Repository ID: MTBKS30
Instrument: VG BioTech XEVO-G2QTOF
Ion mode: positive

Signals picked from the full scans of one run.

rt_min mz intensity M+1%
4.16 610.302 5.8e2 26
4.16 754.331 7.0e2 -
4.16 213.186 5.7e2 -
4.16 590.272 5.5e2 -
4.16 625.273 6.9e2 -
4.16 753.348 6.1e2 -
4.16 476.211 6.1e2 -
4.16 608.273 1.2e3 -
4.16 1185.399 6.2e2 -
4.17 592.312 7.4e2 -
4.19 633.122 6.0e2 -
4.20 606.281 1.3e3 -
4.20 434.116 8.6e2 -
4.20 317.059 7.9e2 -
4.20 364.149 6.2e2 -
4.20 535.271 8.4e2 37
4.20 1189.339 5.6e2 -
4.20 606.271 1.1e3 -
4.20 624.285 9.9e2 33
4.20 303.051 6.2e2 -
4.21 135.117 6.7e2 -
4.21 598.177 1.5e3 -
4.21 193.158 1.2e3 -
4.21 626.295 6.9e2 -
4.21 158.961 5.7e2 -
4.21 506.202 7.0e2 -
4.21 210.157 6.4e2 -
4.21 119.085 5.6e2 -
4.22 372.205 8.6e2 -
4.22 459.310 5.6e2 -
4.22 584.232 9.1e2 -
4.22 501.239 5.5e2 -
4.23 406.203 7.8e2 -
4.23 611.161 7.7e2 33
4.23 1195.399 7.6e2 -
4.23 609.274 5.8e2 -
4.23 406.211 7.6e2 -
4.24 463.125 9.6e2 -
4.24 1122.511 5.4e2 -
4.24 433.121 7.6e2 -
4.24 1203.451 7.0e2 -
4.24 609.294 1.3e3 -
4.24 303.051 7.8e2 -
4.24 449.234 7.6e2 -
4.24 406.198 6.3e2 -
4.24 665.215 5.9e2 -
4.24 606.275 5.8e2 -
4.24 628.182 5.7e2 -
4.24 608.310 1.3e3 -
4.24 186.083 9.6e2 -
4.24 140.078 7.3e2 -
4.25 1202.507 6.5e2 -
4.25 467.244 1.4e3 -
4.25 979.254 7.9e2 -
4.25 611.168 7.3e2 33
4.25 345.242 6.8e2 -
4.25 227.164 6.7e2 -
4.25 585.224 1.9e3 22
4.25 604.349 1.2e3 -
4.25 547.202 1.1e3 -
4.25 919.236 5.7e2 59
4.25 283.169 5.3e2 -
4.25 1202.442 1.4e3 -
4.25 501.243 6.4e2 -
4.25 504.256 6.3e2 -
4.25 485.246 1.6e3 -
4.25 450.100 8.1e2 -
4.26 565.211 1.9e3 27
4.26 1121.500 1.4e3 -
4.26 783.409 8.9e2 -
4.26 622.370 8.6e2 29
4.26 593.309 1.3e3 27
4.26 345.237 1.0e3 -
4.26 783.427 7.7e2 -
4.26 485.254 1.7e3 -
4.26 1103.495 8.8e2 53
4.26 406.283 6.0e2 -
4.26 381.138 1.4e3 -
4.26 207.140 1.0e3 -
4.26 467.231 9.6e2 -
4.26 622.359 7.1e2 -
4.26 590.288 1.6e3 -
4.26 1203.477 1.4e3 -
4.26 641.147 9.7e2 -
4.26 405.279 1.7e3 -
4.26 506.267 1.1e3 -
4.26 1122.501 7.6e2 48
4.26 486.261 6.9e2 -
4.26 301.180 5.4e2 -
4.27 459.323 6.8e2 -
4.27 227.162 6.4e2 -
4.27 641.159 1.3e3 -
4.27 919.269 8.6e2 40
4.27 1121.510 8.0e2 -
4.27 585.341 7.5e2 -
4.27 318.064 6.2e2 -
4.27 327.231 1.7e3 28
4.27 596.163 1.2e3 -
4.27 207.137 9.4e2 -
4.27 803.222 7.7e2 -
